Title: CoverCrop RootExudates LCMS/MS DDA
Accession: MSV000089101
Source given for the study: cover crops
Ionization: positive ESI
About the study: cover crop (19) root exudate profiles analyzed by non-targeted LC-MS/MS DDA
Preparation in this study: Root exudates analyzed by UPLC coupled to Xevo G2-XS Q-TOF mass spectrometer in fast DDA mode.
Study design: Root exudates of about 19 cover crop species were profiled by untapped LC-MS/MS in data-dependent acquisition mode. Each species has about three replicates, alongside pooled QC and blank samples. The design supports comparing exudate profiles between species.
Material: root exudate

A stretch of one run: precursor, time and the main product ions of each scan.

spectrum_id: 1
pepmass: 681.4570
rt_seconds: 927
moz: [107.9635,186.1265,227.9158,374.0178,385.8130,407.1476,525.3629,640.4427,653.3933]
RelativeIntensity: [63,69,66,66,100,80,51,77,51]

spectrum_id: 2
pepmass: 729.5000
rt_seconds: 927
moz: [125.1298,139.9225,168.9791,215.1475,232.1578,241.0575,256.1161,260.2298,345.2020,368.1388,387.2425,388.2771,410.3073,524.2625,526.3404,561.1156,582.8825,629.4966,643.4519]
RelativeIntensity: [66,78,56,56,66,59,66,59,63,56,75,66,69,100,59,59,91,63,63]

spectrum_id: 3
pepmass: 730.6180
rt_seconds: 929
moz: [69.0448,112.0769,221.1396,234.1853,274.0111,393.2538,396.9239,467.8070,495.3595,543.1406,551.3236,576.3842,582.3955,583.3752,596.0547,646.4056,654.1343,659.5380,671.9375,685.4708,689.0145]
RelativeIntensity: [31,29,44,29,29,32,32,66,34,42,52,34,34,42,100,31,86,32,34,29,55]

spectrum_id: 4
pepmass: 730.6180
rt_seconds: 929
moz: [69.0425,260.1482,332.0384,397.2162,485.3564,496.8382,503.0868,555.5196,592.3985,599.3940,658.3506,673.2078]
RelativeIntensity: [33,69,61,39,61,100,39,37,46,41,48,39]

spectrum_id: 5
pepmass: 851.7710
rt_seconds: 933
moz: [87.9781,313.2505,391.7424,394.3250,488.3000,523.4622,628.0574,670.4552,716.9045,746.9794,767.4846,795.0510,828.7462,832.9268,851.7816]
RelativeIntensity: [5,5,19,4,5,5,5,5,5,6,4,5,7,8,100]

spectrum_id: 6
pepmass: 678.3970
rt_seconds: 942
moz: [265.1377,291.2719,329.1824,468.9829,526.9764,583.1570,661.4391,678.4044]
RelativeIntensity: [58,97,76,76,64,58,91,100]

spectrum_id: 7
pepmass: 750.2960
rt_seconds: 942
moz: [87.0927,107.9697,303.0683,317.2859,331.2144,488.8552,497.3484,531.4431,599.4095,627.2902,687.6294,703.7772,705.4797,714.6109]
RelativeIntensity: [28,30,32,57,27,32,30,32,100,30,27,27,26,41]

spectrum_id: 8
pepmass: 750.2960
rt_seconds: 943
moz: [224.1718,393.2372,399.8102,447.3001,513.2021,527.8237,552.3516,607.4064,642.9068,684.0704,691.9719,693.4831,730.0375]
RelativeIntensity: [80,72,72,100,96,72,80,84,72,76,72,92,72]

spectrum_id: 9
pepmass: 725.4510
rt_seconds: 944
moz: [385.9686,393.2996,685.4277,685.4533,686.4221,686.4456,691.3874]
RelativeIntensity: [4,8,100,77,4,10,10]

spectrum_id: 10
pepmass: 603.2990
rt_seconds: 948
moz: [289.1362,317.1425,343.1317,496.9335,558.3130,563.2563,579.2144]
RelativeIntensity: [32,100,26,27,50,46,28]

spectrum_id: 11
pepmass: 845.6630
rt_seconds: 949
moz: [175.1298,175.1500,332.2127,404.2247,422.2221,489.3389,495.2853,509.8419,542.3423,592.4901,617.2103,729.1183,771.0867,783.6511,795.5231,799.6055,799.8929,811.5217,825.1041,827.5389,830.6550]
RelativeIntensity: [83,65,45,50,52,50,55,55,73,50,50,58,100,63,50,45,52,45,67,50,52]

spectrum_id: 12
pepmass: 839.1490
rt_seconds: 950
moz: [113.0618,239.1319,254.9324,376.0957,399.2611,416.1161,496.3487,583.5201,601.0074,623.0538,629.8624,675.4839,729.5883,755.5424,822.6846]
RelativeIntensity: [44,65,49,42,47,42,53,47,100,67,44,42,56,42,44]

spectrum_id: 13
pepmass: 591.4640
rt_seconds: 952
moz: [197.1863,269.2278,270.0782,344.3297,355.0690,416.2748,441.8261,546.2369,591.4687]
RelativeIntensity: [32,29,100,32,40,29,39,34,29]

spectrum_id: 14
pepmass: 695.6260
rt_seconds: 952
moz: [104.1099,142.9647,267.2746,340.9210,431.0933,439.1131,464.2614,492.0697,508.4106,529.3409,530.0101,625.3775,654.4752,667.7840,668.1161,668.3593,668.4651]
RelativeIntensity: [46,51,100,79,62,46,46,92,67,51,46,54,46,74,51,49,51]

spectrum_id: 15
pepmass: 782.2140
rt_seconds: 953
moz: [157.1063,157.1220,175.1337,322.2007,371.2218,461.1843,509.6908,611.8939,614.3039,728.4685,733.5314,755.1450,765.7376,782.2230]
RelativeIntensity: [31,28,28,37,30,37,28,28,30,28,39,41,100,97]

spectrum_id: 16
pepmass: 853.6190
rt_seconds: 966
moz: [473.0768,625.9730,670.8265,765.5267,767.5349,775.0585,813.9958,818.5605,820.0215,839.5324,853.6187]
RelativeIntensity: [44,94,50,96,100,50,54,50,48,50,89]

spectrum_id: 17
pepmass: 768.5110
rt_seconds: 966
moz: [64.9782,86.1046,117.0863,139.1422,254.2986,369.3883,377.0045,414.2733,438.8576,558.2277,606.4013,631.5312,670.9523,677.9487,686.9869,721.6329,751.7224]
RelativeIntensity: [36,31,34,39,100,56,37,31,37,44,36,34,42,34,41,31,31]

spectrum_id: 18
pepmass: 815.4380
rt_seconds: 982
moz: [60.8939,126.0880,193.1445,281.0522,355.0847,356.0644,369.1239,417.3183,427.2991,429.0977,467.8041,682.4604,696.4566,742.4862,798.5120]
RelativeIntensity: [33,41,67,34,100,52,71,74,34,52,52,52,31,78,47]

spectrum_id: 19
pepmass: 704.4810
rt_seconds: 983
moz: [158.1194,185.1095,331.9739,380.2447,438.2757,466.2795,466.7802,468.1660,487.9707,496.8210,525.3489,544.7091,583.8832,600.0615,645.5790,663.4617,699.9690,704.4852]
RelativeIntensity: [52,45,45,62,45,55,45,62,77,45,100,45,57,45,65,62,48,48]

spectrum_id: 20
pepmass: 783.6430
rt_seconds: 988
moz: [190.9222,389.9015,528.3486,531.6913,580.9651,601.9061,646.4999,666.6375,687.3224,725.6056,783.6375]
RelativeIntensity: [5,9,6,8,6,10,6,8,5,8,100]

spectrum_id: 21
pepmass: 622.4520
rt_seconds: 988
moz: [187.9953,226.9816,319.0597,351.2131,352.9101,360.3445,398.2759,419.0456]
RelativeIntensity: [72,80,80,76,92,80,96,100]

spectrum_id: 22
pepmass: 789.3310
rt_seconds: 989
moz: [229.0024,277.1005,282.1815,375.0804,420.8921,432.9213,481.9538,495.0308,520.3691,545.5531,582.8619,587.0880,663.4908,679.7569,704.2320,705.5574,721.5112,744.7094,787.2875]
RelativeIntensity: [24,41,24,32,34,30,100,34,27,24,24,24,26,31,24,36,27,32,27]

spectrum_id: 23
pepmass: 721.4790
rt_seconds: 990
moz: [229.0891,243.9431,291.0264,331.9819,366.3065,366.8890,417.2588,433.0132,483.2939,483.8625,504.3009,591.9418,606.7305,640.9642,655.2952,663.7953,695.5117,707.4691,721.4830]
RelativeIntensity: [5,8,6,5,6,5,16,5,5,5,6,6,9,5,5,6,6,11,100]

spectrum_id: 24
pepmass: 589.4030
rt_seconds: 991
moz: [149.1139,174.9405,175.9600,233.9163,243.9368,317.8894,318.9578,352.9085,373.3273,407.1981,437.8611,525.2726]
RelativeIntensity: [48,26,78,29,26,41,45,36,29,100,29,26]

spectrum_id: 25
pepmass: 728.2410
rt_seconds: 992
moz: [226.9501,234.1458,320.9506,337.0304,352.9036,388.9401,465.2344,524.8978,559.3963,577.5308,646.9370,683.4761,687.4573,695.5228,706.1462,706.4750,706.4982,706.8120,711.6661,712.8742,712.9606,728.2325]
RelativeIntensity: [5,5,4,4,4,4,4,5,5,6,5,7,9,5,34,41,46,100,5,16,4,27]

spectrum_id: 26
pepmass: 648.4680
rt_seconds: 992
moz: [91.9740,164.9248,222.0707,386.9935,411.8932,428.9228,434.8872,454.9692,513.9532,566.9838,590.4326,612.5189,632.7034,632.9509,635.8877,638.9141,640.7996]
RelativeIntensity: [70,49,42,63,49,49,42,51,51,49,60,51,88,100,42,60,51]

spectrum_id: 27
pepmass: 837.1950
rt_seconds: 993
moz: [221.0895,226.9521,226.9633,281.0553,355.0690,356.0809,357.0759,360.0719,362.9283,382.9160,430.9025,430.9167,430.9505,446.8879,498.9126,566.8702,566.8920,634.8726,702.8708,718.0989,804.0309,837.1968]
RelativeIntensity: [2,2,2,4,2,4,6,1,7,1,11,31,2,5,7,2,6,5,3,3,2,100]

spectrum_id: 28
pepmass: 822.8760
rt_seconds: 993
moz: [226.9540,288.9227,346.8848,346.9625,362.9253,402.9059,414.8687,424.8906,424.9094,430.9177,436.8549,482.8456,486.8752,499.9315,550.9156,566.8746,566.8983,618.8377,635.8568,696.8572,750.8950,808.2016]
RelativeIntensity: [25,32,9,9,14,21,17,18,15,100,9,21,14,8,14,9,16,7,10,11,12,8]

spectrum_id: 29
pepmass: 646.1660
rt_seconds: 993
moz: [218.9313,220.9369,268.0648,304.9005,334.9228,358.9884,358.9997,399.9965,400.0219,401.0306,464.8762,474.8453,523.1055,532.6753,533.2457,565.6910,572.8215,573.6172,582.9246,606.1714,632.4152,646.1708]
RelativeIntensity: [7,10,8,11,8,10,20,11,100,12,7,9,29,8,7,12,7,8,8,9,24,15]

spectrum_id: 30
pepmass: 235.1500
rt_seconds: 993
moz: [91.0541,93.0666,93.0744,96.0805,108.0794,108.0877,110.0987,117.0729,124.0809,124.0884,134.8968,136.1164,148.0875,148.0956,152.9049,154.9823,159.1188,166.1208,176.1461,176.1554,177.1568,199.1466]
RelativeIntensity: [22,10,23,17,38,11,10,11,20,53,28,10,33,9,10,8,9,14,100,18,8,8]

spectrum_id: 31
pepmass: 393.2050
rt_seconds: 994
moz: [140.9947,229.8660,251.9675,268.3342,269.8346,282.8730,282.8925,282.9104,293.8198,294.8144,306.8442,310.8757,310.9605,311.8100,311.8254,311.8658,312.8327,334.8301,334.8494,335.8287,335.8732,393.2069]
RelativeIntensity: [15,7,11,16,10,27,13,8,19,10,21,88,9,8,13,8,12,11,60,16,9,100]
